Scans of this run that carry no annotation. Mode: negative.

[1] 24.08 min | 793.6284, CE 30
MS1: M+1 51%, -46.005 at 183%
strong (>30%): 112.984 213.087
medium (5-30%): 81.923 302.837 374.174 421.153 438.258 507.231 702.729

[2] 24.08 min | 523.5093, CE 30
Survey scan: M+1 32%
strong (>30%): 137.099 210.851 219.847 263.101 302.828 503.566

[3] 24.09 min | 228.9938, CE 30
strong (>30%): 112.984 182.988
medium (5-30%): 54.951 61.950 68.995 72.897 97.036 102.071 196.916

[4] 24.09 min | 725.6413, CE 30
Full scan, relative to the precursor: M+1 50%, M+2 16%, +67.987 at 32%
strong (>30%): 95.100 102.127 313.157 345.418 434.164 521.437 541.589 620.228 643.899 675.032

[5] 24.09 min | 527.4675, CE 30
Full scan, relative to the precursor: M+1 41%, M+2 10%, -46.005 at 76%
strong (>30%): 210.859 302.830 527.468
medium (5-30%): 65.083 93.017 184.033 185.008 210.835

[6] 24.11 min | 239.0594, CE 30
strong (>30%): 223.028
medium (5-30%): 55.044 73.890 114.953 124.047 151.112 164.895 169.059 195.138 206.942

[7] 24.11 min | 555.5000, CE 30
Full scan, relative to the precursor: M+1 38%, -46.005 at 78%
strong (>30%): 64.076 65.985 91.021 129.066 143.837 254.899 302.833 432.170 555.497
medium (5-30%): 70.080

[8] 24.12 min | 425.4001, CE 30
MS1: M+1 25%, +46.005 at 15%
strong (>30%): 59.013 104.076 302.829 305.099 373.656 425.401

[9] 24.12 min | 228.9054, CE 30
strong (>30%): 112.984 182.988
medium (5-30%): 68.995 132.990 172.030 178.946 185.938 196.915 222.801 228.905

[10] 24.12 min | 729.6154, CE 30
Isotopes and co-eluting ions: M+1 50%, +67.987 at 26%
strong (>30%): 184.113 211.979 243.899 302.835 337.981 361.387 426.318 444.686 481.816 502.742

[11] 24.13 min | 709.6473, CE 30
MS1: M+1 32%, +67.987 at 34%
strong (>30%): 50.275 99.749 173.814 214.575 214.588 214.597 219.634 224.470 277.682 302.829

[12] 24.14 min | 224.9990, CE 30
strong (>30%): 108.904 111.005 164.895 181.008 224.999
medium (5-30%): 79.958 162.207 169.146 180.020

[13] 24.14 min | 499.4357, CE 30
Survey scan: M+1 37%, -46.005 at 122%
strong (>30%): 93.017 210.977 210.996 499.436
medium (5-30%): 50.002 94.987 122.047 267.130 298.763

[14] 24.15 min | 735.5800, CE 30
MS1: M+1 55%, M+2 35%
strong (>30%): 53.951 77.967 98.099 201.884 274.024 302.836 320.075 490.580 501.362 570.017

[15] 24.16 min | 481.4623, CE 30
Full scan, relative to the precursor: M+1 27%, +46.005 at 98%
strong (>30%): 59.013 211.087 211.102 211.111 218.900 302.828 448.669 481.461

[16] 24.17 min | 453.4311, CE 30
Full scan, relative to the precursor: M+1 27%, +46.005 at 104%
strong (>30%): 62.009 211.015 211.028 302.827 453.430
medium (5-30%): 54.955 59.013 69.046 112.984 324.299

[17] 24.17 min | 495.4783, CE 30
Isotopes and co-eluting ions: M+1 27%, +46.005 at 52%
strong (>30%): 51.948 74.925 90.073 99.097 191.001 221.742 302.831 340.732 397.202 495.479

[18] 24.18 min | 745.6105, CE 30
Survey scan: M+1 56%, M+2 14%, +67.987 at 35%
strong (>30%): 105.999 139.158 140.891 168.997 325.225 356.956 375.693 435.191 620.658 639.381

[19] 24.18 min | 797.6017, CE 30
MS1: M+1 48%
strong (>30%): 68.995 112.984 302.819 302.839
medium (5-30%): 60.081 62.068 148.136 300.249 368.660 463.482

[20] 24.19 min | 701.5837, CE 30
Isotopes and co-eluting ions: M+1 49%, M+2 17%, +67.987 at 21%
strong (>30%): 126.895 188.021 211.042 302.825 395.720 593.166

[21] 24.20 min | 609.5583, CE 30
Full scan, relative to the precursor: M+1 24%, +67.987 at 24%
strong (>30%): 57.961 58.939 92.075 98.056 128.939 302.826 303.727 318.285 475.381

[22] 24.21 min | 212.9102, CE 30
strong (>30%): 118.923 168.989 212.910
weak (<5%): 111.994

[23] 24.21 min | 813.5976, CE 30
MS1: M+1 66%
strong (>30%): 112.984 302.830
medium (5-30%): 57.082 68.995 85.107 115.993 121.982 121.987 311.998 326.381

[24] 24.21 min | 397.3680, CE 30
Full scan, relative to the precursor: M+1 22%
strong (>30%): 77.036 280.058 302.826 338.806 345.056 387.472 397.367

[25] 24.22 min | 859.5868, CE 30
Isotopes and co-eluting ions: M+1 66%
strong (>30%): 85.087 100.932 115.920 136.958 158.902 193.159 211.066 302.841 641.098 660.074

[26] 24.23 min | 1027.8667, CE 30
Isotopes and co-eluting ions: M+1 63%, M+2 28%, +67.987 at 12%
strong (>30%): 275.949 318.234 375.653 562.121 577.646 710.434 788.035 788.742 940.894 1021.424

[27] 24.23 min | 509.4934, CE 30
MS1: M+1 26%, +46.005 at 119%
strong (>30%): 50.948 59.013 210.938 210.959 360.066 509.495

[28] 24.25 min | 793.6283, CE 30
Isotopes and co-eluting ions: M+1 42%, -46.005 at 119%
strong (>30%): 68.995 112.984 199.804 302.835 320.939 426.805 668.492 756.332 762.187 782.457

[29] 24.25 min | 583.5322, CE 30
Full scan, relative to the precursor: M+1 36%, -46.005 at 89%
strong (>30%): 93.016 182.130 226.149 408.147 408.771 435.972 501.304 509.329 537.791 583.528

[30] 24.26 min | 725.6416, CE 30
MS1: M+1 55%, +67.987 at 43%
strong (>30%): 210.874
medium (5-30%): 58.084 143.823 210.886 242.901 284.092 298.975 302.827 460.982 531.640

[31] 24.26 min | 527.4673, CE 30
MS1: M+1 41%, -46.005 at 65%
strong (>30%): 93.017 210.839 210.859 302.828 527.465
medium (5-30%): 51.016 54.921

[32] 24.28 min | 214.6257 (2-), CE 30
strong (>30%): 71.238 74.492 107.684 107.719 122.218 126.129 141.166 142.971 190.204 220.387

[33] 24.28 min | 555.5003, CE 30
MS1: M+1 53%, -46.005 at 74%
strong (>30%): 302.835 555.500
medium (5-30%): 93.017 169.129 299.746 302.818 440.424

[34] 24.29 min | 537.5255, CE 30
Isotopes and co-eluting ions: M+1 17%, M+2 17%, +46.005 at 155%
strong (>30%): 57.007 59.013 62.993 100.863 158.040 210.802

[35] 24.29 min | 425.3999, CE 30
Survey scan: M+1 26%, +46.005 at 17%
strong (>30%): 213.086 213.097 302.824
medium (5-30%): 61.017 104.036 175.078 257.749 337.702 358.890 425.402

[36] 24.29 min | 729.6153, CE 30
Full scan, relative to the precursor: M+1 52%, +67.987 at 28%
strong (>30%): 59.952 112.012 221.100 236.820 265.110 302.825 511.700 602.235 652.848 711.722

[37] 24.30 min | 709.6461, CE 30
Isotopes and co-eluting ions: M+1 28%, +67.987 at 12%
strong (>30%): 172.941 176.052 302.820 302.839 318.346 395.787 496.980 613.461 631.993 701.158

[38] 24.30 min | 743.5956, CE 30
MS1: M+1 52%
strong (>30%): 60.039 144.884 278.984 281.791 314.911 334.234 400.775 497.180 508.203

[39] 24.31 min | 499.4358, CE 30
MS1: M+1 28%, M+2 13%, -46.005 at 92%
strong (>30%): 93.017 99.133 210.977 211.001 268.295 302.837 371.929 389.300 397.972 499.435

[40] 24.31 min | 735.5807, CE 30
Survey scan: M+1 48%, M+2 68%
strong (>30%): 137.156 151.161 210.110 302.833 309.327 309.980 373.090 497.205 553.957 563.200

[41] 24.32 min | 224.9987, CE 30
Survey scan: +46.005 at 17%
strong (>30%): 62.990 88.974 111.005 130.160 158.033 163.887 164.895 181.008 192.889 224.998

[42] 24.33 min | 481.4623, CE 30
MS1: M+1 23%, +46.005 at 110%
strong (>30%): 50.954 71.955 211.097 295.783 302.820 302.837 322.251 413.066 416.364 481.464

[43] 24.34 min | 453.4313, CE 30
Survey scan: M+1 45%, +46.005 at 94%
strong (>30%): 59.013 112.985 133.101 197.040 211.261 302.836 350.205 430.430 453.431

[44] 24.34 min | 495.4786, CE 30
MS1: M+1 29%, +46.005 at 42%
strong (>30%): 59.013 84.064 88.968 211.004 211.028 406.008 450.866

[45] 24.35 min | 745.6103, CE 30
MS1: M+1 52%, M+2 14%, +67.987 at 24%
strong (>30%): 170.849 187.138 198.783 225.985 243.105 250.820 271.943 292.219 302.828 314.237

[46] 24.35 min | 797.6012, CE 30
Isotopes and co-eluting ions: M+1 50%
strong (>30%): 112.984 302.833
medium (5-30%): 68.995 250.784 374.227 437.958 529.461

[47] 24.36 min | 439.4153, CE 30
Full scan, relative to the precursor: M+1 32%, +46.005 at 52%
strong (>30%): 59.013 65.910 207.760 302.826 316.311 439.415
medium (5-30%): 68.066 134.994 197.868

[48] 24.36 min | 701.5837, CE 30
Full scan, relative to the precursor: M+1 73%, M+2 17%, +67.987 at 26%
strong (>30%): 59.897 61.949 276.230 302.830 346.363

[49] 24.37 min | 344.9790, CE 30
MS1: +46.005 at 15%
strong (>30%): 60.063 128.886 181.982 211.912 257.174 280.983 313.012

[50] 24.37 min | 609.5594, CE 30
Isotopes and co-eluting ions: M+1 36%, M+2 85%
strong (>30%): 60.045 61.948 103.137 271.739 302.837 439.393

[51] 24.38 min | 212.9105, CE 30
strong (>30%): 118.923 168.989 212.910
weak (<5%): 60.918 97.079

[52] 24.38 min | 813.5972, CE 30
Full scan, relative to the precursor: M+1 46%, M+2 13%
strong (>30%): 68.995 112.984 302.837
medium (5-30%): 69.939 85.880 164.059 168.043 619.665 630.042 748.468

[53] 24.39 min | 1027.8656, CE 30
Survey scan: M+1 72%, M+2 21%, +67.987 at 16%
strong (>30%): 302.828
medium (5-30%): 81.018 289.797 440.950 548.704 629.342 702.084 702.307 887.163

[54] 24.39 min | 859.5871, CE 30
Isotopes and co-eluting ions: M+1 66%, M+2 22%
strong (>30%): 115.920 145.072 145.078 158.975 165.817 301.076 302.828 465.057 552.250 715.984

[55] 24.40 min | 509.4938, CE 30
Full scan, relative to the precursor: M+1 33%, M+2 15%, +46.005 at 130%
strong (>30%): 210.933 210.950
medium (5-30%): 59.013 148.904 210.918 220.804 296.010 302.823 302.841 509.492

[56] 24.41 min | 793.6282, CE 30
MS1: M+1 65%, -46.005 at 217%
strong (>30%): 64.906 68.995 112.985 165.940 218.195 269.966 290.288 302.823 381.810 749.376

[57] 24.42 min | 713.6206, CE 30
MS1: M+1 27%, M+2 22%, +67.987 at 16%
strong (>30%): 63.893 185.842 302.832 683.952

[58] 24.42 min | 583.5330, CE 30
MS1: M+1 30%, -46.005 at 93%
strong (>30%): 61.989 102.075 302.824 302.840 356.427 392.203 583.529
medium (5-30%): 143.907 145.077 284.935

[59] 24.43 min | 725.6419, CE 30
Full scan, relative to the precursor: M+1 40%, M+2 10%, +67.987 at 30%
strong (>30%): 149.927 173.136 182.001 232.122 302.832 431.055 460.246 543.075 573.574 649.309

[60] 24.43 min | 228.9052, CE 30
strong (>30%): 112.984 182.988
medium (5-30%): 54.986 55.001 68.995 132.991 154.026 196.915 228.905
weak (<5%): 154.955

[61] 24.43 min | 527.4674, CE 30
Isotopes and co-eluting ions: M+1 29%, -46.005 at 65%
strong (>30%): 210.878 527.468
medium (5-30%): 60.021 65.064 93.017 112.935 210.868 270.218 302.839 499.007

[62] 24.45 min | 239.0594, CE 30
strong (>30%): 223.028
medium (5-30%): 53.924 54.922 90.945 118.872 122.141 164.894 186.854 195.138 206.942

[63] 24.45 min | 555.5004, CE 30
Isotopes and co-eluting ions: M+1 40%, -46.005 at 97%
strong (>30%): 93.017 119.146 302.825 555.497
medium (5-30%): 85.002 210.775 262.130 292.308 315.825 369.176

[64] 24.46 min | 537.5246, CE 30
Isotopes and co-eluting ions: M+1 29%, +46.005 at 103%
strong (>30%): 70.886 106.123 124.016 397.301 430.449

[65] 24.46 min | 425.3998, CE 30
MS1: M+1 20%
strong (>30%): 56.031 59.013 213.085 213.096 302.836
medium (5-30%): 213.256 265.309 371.210 397.820 425.399

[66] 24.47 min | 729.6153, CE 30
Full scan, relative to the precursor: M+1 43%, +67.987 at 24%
strong (>30%): 193.904 203.040 233.195 302.831 345.367

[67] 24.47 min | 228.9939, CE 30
strong (>30%): 112.984 182.988 196.915
medium (5-30%): 56.985 68.995 102.928 132.991 139.042
weak (<5%): 181.791

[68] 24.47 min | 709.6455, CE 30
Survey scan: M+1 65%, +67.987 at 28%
strong (>30%): 57.364 62.543 104.043 113.168 128.670 214.655 214.665 231.838 304.047 328.471

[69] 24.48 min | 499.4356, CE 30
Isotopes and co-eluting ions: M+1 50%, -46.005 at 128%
strong (>30%): 93.016 210.968 210.983 211.000 302.837 499.436
medium (5-30%): 211.014 285.847 302.820 494.477

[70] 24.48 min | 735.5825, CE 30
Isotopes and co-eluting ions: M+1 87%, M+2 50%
strong (>30%): 104.071 302.835 325.141 364.985 605.765 658.473 662.500

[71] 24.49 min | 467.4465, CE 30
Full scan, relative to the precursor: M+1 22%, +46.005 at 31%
strong (>30%): 77.048 79.014 116.860 124.031 179.057 211.185 401.254 423.420 437.434 467.446

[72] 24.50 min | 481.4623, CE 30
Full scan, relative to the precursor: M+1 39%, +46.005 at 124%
strong (>30%): 50.073 59.013 139.161 141.102 211.102 302.828 425.704 434.095 442.429 481.462

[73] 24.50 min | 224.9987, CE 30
strong (>30%): 111.005 164.894 181.008 192.889 224.998
medium (5-30%): 53.996 68.995 130.991 163.887 200.947

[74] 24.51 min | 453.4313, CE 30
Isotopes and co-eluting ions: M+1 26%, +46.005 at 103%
strong (>30%): 59.013 302.833 453.432
medium (5-30%): 71.951 101.124 114.124 117.134 183.154 214.882 357.903

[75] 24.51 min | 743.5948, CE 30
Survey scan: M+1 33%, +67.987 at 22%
strong (>30%): 53.013 83.002 230.214 257.016 305.876 382.994 502.568 529.573 587.933 677.450

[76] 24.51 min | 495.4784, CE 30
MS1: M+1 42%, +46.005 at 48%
strong (>30%): 59.013 154.062 210.993 211.017 261.810 279.784 302.827 389.382

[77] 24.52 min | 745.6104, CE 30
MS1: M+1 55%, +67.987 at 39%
strong (>30%): 65.080 77.061 171.141 194.062 267.061 287.917 302.304 302.824 322.376 371.672

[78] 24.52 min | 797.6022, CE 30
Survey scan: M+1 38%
strong (>30%): 68.995 112.985
medium (5-30%): 103.006 162.197 302.835 397.771 680.517 692.531 693.656 728.521

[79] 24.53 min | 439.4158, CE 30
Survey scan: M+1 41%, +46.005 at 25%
strong (>30%): 59.013 64.939 288.703 302.826 304.303 413.009 439.415

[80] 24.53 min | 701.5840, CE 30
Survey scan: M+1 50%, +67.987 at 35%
strong (>30%): 63.000 272.319 276.765 302.801 302.828 548.917 576.382

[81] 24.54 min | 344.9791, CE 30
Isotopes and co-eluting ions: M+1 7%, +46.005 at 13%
strong (>30%): 193.031 211.038 222.971 280.983 302.832
medium (5-30%): 62.997

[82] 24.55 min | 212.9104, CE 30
strong (>30%): 118.923 168.989 212.910
weak (<5%): 81.021 112.984 180.858

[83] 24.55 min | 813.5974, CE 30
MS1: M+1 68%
strong (>30%): 112.984
medium (5-30%): 68.995 302.835 345.891 434.096 499.162 557.600 591.194 647.764 724.322

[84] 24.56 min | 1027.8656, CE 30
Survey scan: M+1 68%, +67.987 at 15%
strong (>30%): 81.892 106.089 182.919 186.004 240.304 302.833 405.912 422.748 562.562 897.763

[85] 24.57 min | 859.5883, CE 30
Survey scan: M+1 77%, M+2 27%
strong (>30%): 62.080 100.932 101.086 115.919 158.974 209.874 235.757 302.836 470.975 638.604

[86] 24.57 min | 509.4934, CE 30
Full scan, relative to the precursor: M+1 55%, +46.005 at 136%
strong (>30%): 58.989 65.094 103.131 163.026 210.937 302.827 351.931

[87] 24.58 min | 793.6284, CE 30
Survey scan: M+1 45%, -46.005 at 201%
strong (>30%): 62.062 112.984 302.832 701.310
medium (5-30%): 95.089 138.881 190.816 363.191 374.749 610.892

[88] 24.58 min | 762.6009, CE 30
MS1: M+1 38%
strong (>30%): 61.987 118.055 158.863 209.842 259.756 302.836 377.852 499.683 707.216 735.940

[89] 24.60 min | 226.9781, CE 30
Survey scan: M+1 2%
strong (>30%): 112.984
medium (5-30%): 68.995
weak (<5%): 109.120 125.953 130.983 132.951 142.992

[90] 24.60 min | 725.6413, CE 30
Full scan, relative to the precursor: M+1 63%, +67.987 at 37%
strong (>30%): 69.977 76.979 79.869 219.216 302.829 624.480 703.791

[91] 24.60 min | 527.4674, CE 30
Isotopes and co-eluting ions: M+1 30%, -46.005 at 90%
strong (>30%): 93.016 302.820 527.466
medium (5-30%): 71.105 145.054 204.147 210.841 210.862 302.838 333.958

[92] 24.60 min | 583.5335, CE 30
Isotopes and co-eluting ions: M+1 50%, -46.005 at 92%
strong (>30%): 133.882 136.076 165.027 350.152 505.739 583.528

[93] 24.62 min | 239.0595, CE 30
strong (>30%): 195.138 210.874 210.886 223.028
medium (5-30%): 50.040 73.036 98.867 154.063 206.942 210.857

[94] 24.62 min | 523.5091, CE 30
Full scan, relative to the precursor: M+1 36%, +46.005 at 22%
strong (>30%): 98.916 230.736 249.015 253.192 259.089 283.953 371.652

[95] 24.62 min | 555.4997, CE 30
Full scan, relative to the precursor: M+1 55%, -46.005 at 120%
strong (>30%): 211.756 555.497
medium (5-30%): 93.017 169.999 175.192 210.766 211.773 302.834 378.677 492.230

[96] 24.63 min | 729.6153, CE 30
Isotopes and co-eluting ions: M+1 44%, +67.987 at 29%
strong (>30%): 75.908 190.808 302.830 312.676 331.725
medium (5-30%): 83.950 89.954 133.847 250.766 290.120

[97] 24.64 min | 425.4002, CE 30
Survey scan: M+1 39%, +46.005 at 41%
strong (>30%): 55.907 73.088 96.058 97.078 108.032 116.875 180.996 302.828 407.433

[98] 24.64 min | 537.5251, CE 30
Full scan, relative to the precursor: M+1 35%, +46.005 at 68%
strong (>30%): 60.922 124.069 285.329 377.747 489.841

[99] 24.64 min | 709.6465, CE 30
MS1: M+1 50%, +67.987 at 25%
strong (>30%): 73.895 128.061 166.044 215.211 223.251 302.825 439.748 495.210 595.835 619.550

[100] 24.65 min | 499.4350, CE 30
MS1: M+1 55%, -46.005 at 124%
strong (>30%): 93.017 210.994 499.436
medium (5-30%): 121.954 210.973 246.929 252.040 271.885 292.777

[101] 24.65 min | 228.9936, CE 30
strong (>30%): 112.984 196.915
medium (5-30%): 68.995 78.914 129.044 161.042 165.880 182.988 215.021 224.157

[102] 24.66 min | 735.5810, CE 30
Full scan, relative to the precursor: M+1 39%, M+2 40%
strong (>30%): 62.943 181.143 278.264 301.836 302.824 304.951 488.058 697.180

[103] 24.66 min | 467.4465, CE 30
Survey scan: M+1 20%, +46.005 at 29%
strong (>30%): 211.189 213.084 213.096 222.023 302.830 467.448
medium (5-30%): 74.039 155.134 273.969

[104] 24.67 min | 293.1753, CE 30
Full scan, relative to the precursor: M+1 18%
strong (>30%): 196.170 213.806 213.819 220.145 236.105 244.851 259.106 265.709 271.873

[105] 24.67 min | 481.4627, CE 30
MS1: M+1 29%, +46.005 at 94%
strong (>30%): 59.013 129.910 131.094 150.178 160.930 211.090 282.923 302.831 476.193 481.462

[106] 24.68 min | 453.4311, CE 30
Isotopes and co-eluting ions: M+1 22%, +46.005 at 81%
strong (>30%): 60.012 211.269 256.220 302.836 338.230 433.064 453.431

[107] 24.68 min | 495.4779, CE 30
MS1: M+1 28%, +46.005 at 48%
strong (>30%): 210.992 211.009 211.026 302.828
medium (5-30%): 52.901 129.908 183.210 220.169 318.005 337.919

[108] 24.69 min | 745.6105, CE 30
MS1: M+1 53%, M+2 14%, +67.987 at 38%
strong (>30%): 150.085 189.954 209.847 225.801 243.079 302.830 376.150 394.177 699.605

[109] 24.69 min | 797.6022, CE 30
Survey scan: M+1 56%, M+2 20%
strong (>30%): 112.985 255.078 302.827 338.076 422.433 522.466
medium (5-30%): 61.949 139.896 240.865 368.766

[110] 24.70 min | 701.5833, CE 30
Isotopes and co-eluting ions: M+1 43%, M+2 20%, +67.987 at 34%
strong (>30%): 72.976 127.884 132.036 145.946 159.845 177.169 284.766 302.832 366.679 671.294

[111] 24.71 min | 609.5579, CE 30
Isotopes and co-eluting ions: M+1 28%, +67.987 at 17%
strong (>30%): 107.008 498.343 519.651 526.770

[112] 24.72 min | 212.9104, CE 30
strong (>30%): 118.923 168.989 212.910
weak (<5%): 115.043 123.157

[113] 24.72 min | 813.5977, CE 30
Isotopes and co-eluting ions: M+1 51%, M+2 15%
strong (>30%): 112.984
medium (5-30%): 68.995 145.081 157.821 302.820 302.842 314.891 314.913 342.302 673.097

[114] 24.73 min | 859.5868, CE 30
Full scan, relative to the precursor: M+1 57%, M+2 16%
strong (>30%): 100.932 115.152 115.920 158.975 302.820 302.841 705.233 745.423
medium (5-30%): 159.099 377.836

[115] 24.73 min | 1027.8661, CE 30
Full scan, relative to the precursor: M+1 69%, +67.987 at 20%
strong (>30%): 85.879 302.834 346.733 446.771 448.371 512.853 651.845 738.694 841.068 978.588

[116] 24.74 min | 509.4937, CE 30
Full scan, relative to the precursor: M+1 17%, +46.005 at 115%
strong (>30%): 71.103 224.230 228.115 286.189 302.824 481.271

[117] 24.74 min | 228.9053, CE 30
strong (>30%): 112.984 182.988 196.915
medium (5-30%): 58.901 68.995 70.040 84.023 128.978 200.850 228.906

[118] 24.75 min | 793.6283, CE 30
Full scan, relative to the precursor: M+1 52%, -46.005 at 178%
strong (>30%): 112.984 302.836 303.811 583.104 634.468 724.397

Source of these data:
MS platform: Thermo Q Exactive HF-X Orbitrap
This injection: method: data-dependent MS2, negative mode; run type: pooled QC; chromatography: Reversed phase; Thermo Accucore C30 (150 x 2.1mm,2.6um); material: Hep3B Cells
Study: Hep3B PNPLA3 wild type and PNPLA3(I148M) lipidomics
Accession: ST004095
